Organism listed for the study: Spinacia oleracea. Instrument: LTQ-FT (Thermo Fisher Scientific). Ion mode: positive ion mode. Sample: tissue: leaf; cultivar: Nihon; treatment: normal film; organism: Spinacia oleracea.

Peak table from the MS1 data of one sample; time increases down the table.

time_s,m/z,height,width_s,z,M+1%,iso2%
75,810.416,3.2e5,10,2,90,-
272,810.416,4.7e5,11,2,87,-
370,810.418,2.1e5,21,2,87,-
370,309.999,8.7e4,12,-,-,-
370,235.181,4.4e4,10,-,-,-
380,490.177,4.3e4,9,1,20,-
382,325.113,1.5e6,9,1,10,2
382,162.556,6.1e4,6,-,-,-
382,384.150,4.3e4,9,1,12,-
382,381.080,4.2e4,9,-,-,-
382,649.219,3.4e4,9,-,-,-
384,162.557,5.8e4,7,-,-,-
387,417.160,3.8e5,7,1,16,-
387,455.116,1.3e5,7,-,-,-
389,235.164,1.2e5,11,-,-,-
389,552.837,8.7e4,9,-,-,-
389,368.563,4.9e4,9,-,-,-
393,352.244,2.4e6,9,1,15,-
393,469.324,2.3e6,7,1,19,-
393,586.403,1.6e6,7,1,25,-
393,235.165,9.6e5,9,1,12,-
393,703.482,7.1e5,9,1,34,-
393,766.478,1.2e5,7,-,-,-
393,691.066,8.9e4,14,-,-,-
393,614.285,8.7e4,14,-,-,-
393,425.283,8.5e4,9,-,-,-
393,176.122,8.4e4,7,-,-,-
393,649.399,8.0e4,5,-,-,-
393,1105.705,8.0e4,11,-,-,-
393,552.858,7.8e4,13,-,-,-
393,460.723,7.5e4,11,-,-,-
393,502.599,5.5e4,11,-,-,-
393,425.278,5.3e4,13,-,-,-
393,460.717,4.9e4,11,-,-,-
393,921.414,4.8e4,14,-,-,-
393,368.577,3.9e4,13,-,-,-
393,118.086,3.9e4,9,-,-,-
393,345.543,3.7e4,13,-,-,-
393,118.086,3.6e4,11,-,-,-
393,425.289,3.5e4,16,-,-,-
393,368.574,3.2e4,13,-,-,-
393,345.541,3.1e4,13,-,-,-
394,820.561,3.0e5,7,-,-,-
394,691.079,1.4e5,13,-,-,-
394,552.866,9.8e4,11,-,-,-
394,614.306,9.3e4,9,-,-,-
394,552.876,8.8e4,7,-,-,-
394,394.913,8.8e4,11,-,-,-
394,394.908,7.3e4,7,-,-,-
394,502.615,7.0e4,9,-,-,-
394,507.280,6.6e4,9,-,-,-
394,460.730,6.3e4,5,-,-,-
394,789.821,5.7e4,11,-,-,-
394,368.585,5.6e4,9,-,-,-
394,394.901,5.6e4,9,-,-,-
394,1000.636,5.2e4,7,-,-,-
394,624.358,4.8e4,9,-,-,-
394,425.273,4.1e4,11,-,-,-
394,293.201,3.9e4,7,-,-,-
394,273.121,3.8e4,7,-,-,-
394,345.548,3.2e4,7,-,-,-
394,703.462,3.2e4,7,-,-,-
396,789.788,7.1e4,13,-,-,-
396,1105.687,5.3e4,14,-,-,-
396,1382.093,5.2e4,14,-,-,-
403,810.416,6.3e4,11,2,78,-
405,427.095,2.9e5,6,1,14,7
407,293.063,7.4e4,8,-,-,-
407,233.150,4.6e4,6,-,-,-
407,635.181,4.6e4,6,-,-,-
407,509.208,3.9e4,6,-,-,-
407,789.756,3.7e4,11,-,-,-
407,552.834,3.6e4,6,-,-,-
408,370.171,3.4e5,6,1,14,-
408,231.134,2.0e5,7,-,-,-
408,614.275,6.0e4,6,-,-,-
408,789.773,4.9e4,21,-,-,-
408,255.108,4.4e4,6,-,-,-
408,502.593,4.1e4,8,-,-,-
408,921.396,3.4e4,8,-,-,-
408,394.895,3.3e4,8,-,-,-
410,458.187,8.9e5,8,1,17,2
410,723.196,1.2e5,8,-,-,-
410,691.069,5.9e4,12,-,-,-
410,789.790,4.7e4,10,-,-,-
410,1065.316,4.6e4,5,-,-,-
410,921.415,3.8e4,10,-,-,-
410,394.904,3.5e4,7,-,-,-
410,425.279,3.1e4,10,-,-,-
411,800.304,1.9e5,8,1,36,-
411,1142.422,1.1e5,7,1,54,-
411,620.240,3.3e4,7,-,-,-
417,325.113,5.0e5,13,1,12,1
417,649.219,1.2e5,11,1,27,-
417,381.080,1.2e5,28,-,-,-
417,487.166,6.1e4,11,1,20,-
417,505.177,4.0e4,20,1,24,-
419,1369.475,4.7e4,15,1,59,28
419,523.188,3.0e4,17,1,24,-
420,1027.358,6.8e4,17,1,44,-
422,360.150,7.8e4,20,1,14,-
422,702.268,6.6e4,17,1,32,-
424,235.181,3.8e4,27,1,11,-
426,685.241,2.4e5,17,1,23,6
426,343.124,1.3e5,18,1,14,-
426,667.230,8.2e4,9,1,23,6
426,847.294,5.3e4,20,1,39,9
426,1189.411,4.3e4,13,1,53,19
426,885.250,4.0e4,9,1,29,-
428,864.321,3.6e4,13,1,27,-
430,287.124,1.9e5,9,1,14,-
430,629.241,1.6e5,7,-,-,-
430,235.181,4.6e4,18,-,-,-
432,677.181,1.2e5,7,-,-,-
432,335.064,7.3e4,9,-,-,-
432,263.017,3.2e4,11,-,-,-
433,543.133,9.4e4,16,1,24,-
433,839.235,3.4e4,10,-,-,-
435,255.098,5.1e4,5,-,-,-
435,522.204,5.0e4,16,-,-,-
437,664.118,1.7e5,5,1,21,-
437,325.044,7.3e4,5,-,-,-
437,667.161,5.2e4,7,-,-,-
437,690.188,3.8e4,5,-,-,-
437,691.093,3.2e4,14,-,-,-
438,614.278,3.2e4,20,-,-,-
438,552.851,3.1e4,12,-,-,-
440,691.055,3.4e4,9,-,-,-
442,342.140,3.2e4,9,-,-,-
446,460.203,1.5e5,9,1,19,-
453,360.150,5.0e4,28,1,14,-
453,278.573,3.9e4,15,2,18,-
460,235.181,5.5e4,13,1,19,-
463,307.083,6.3e5,8,1,1,-
463,613.160,3.5e5,8,1,23,7
463,478.142,1.1e5,12,2,33,-
463,307.585,1.1e5,8,-,-,-
463,308.082,4.6e4,8,2,26,-
471,235.181,5.0e4,12,-,-,-
475,308.091,4.0e4,53,-,-,-
494,235.181,5.1e4,23,-,-,-
502,235.181,5.2e4,35,-,-,-
529,235.181,4.8e4,8,-,-,-
535,235.181,5.1e4,22,-,-,-
561,235.181,5.4e4,12,-,-,-
561,307.084,3.4e4,62,-,-,-
571,235.180,4.8e4,14,-,-,-
607,235.181,4.9e4,8,-,-,-
611,235.181,4.5e4,8,-,-,-
632,348.071,1.9e5,9,1,11,-
638,235.181,4.8e4,9,-,-,-
647,308.091,1.5e5,11,-,-,-
648,330.119,4.4e4,7,-,-,-
652,664.118,4.4e4,11,1,21,-
654,307.084,4.6e4,25,-,-,-
661,235.181,4.9e4,25,-,-,-
679,235.181,4.8e4,22,1,18,-
704,235.181,4.0e4,16,1,21,-
720,278.573,1.0e5,6,-,-,-
721,332.134,5.9e4,6,-,-,-
721,235.181,5.1e4,32,1,24,-
724,307.083,2.1e6,6,1,1,-
724,613.160,8.6e5,6,1,20,8
724,307.585,3.7e5,6,1,2,-
724,308.082,1.4e5,6,2,20,-
724,153.542,8.5e4,4,-,-,-
724,371.605,4.3e4,6,-,-,-
724,691.038,3.6e4,14,-,-,-
724,614.259,3.0e4,9,-,-,-
727,235.181,5.4e4,10,-,-,-
729,330.060,5.4e4,7,-,-,-
740,235.180,5.4e4,22,1,16,-
754,398.202,3.5e4,8,-,-,-
760,235.181,5.4e4,20,-,-,-
767,182.081,4.2e4,9,1,8,-
778,614.261,3.9e4,10,-,-,-
778,691.052,3.8e4,14,-,-,-
778,691.041,3.5e4,10,-,-,-
778,614.270,3.3e4,16,-,-,-
778,552.845,3.3e4,10,-,-,-
778,173.128,3.1e4,9,-,-,-
780,789.763,3.2e4,16,-,-,-
782,268.104,7.2e5,6,-,-,-
790,235.181,6.0e4,17,-,-,-
796,284.099,1.2e5,8,-,-,-
802,235.181,5.8e4,25,1,17,-
802,323.070,4.1e4,8,2,21,-
811,655.171,4.1e4,8,-,-,-
813,235.181,4.9e4,16,-,-,-
831,235.181,6.4e4,18,1,18,-
839,731.467,3.6e4,24,-,-,-
845,235.181,6.6e4,22,-,-,-
857,648.175,3.4e4,8,-,-,-
870,235.181,7.9e4,29,1,14,-
890,402.197,3.6e4,7,1,16,-
890,582.276,3.4e4,5,-,-,-
897,235.181,7.9e4,26,-,-,-
899,380.033,3.8e4,468,-,-,-
901,359.155,5.5e4,8,-,-,-
907,166.086,3.3e4,7,-,-,-
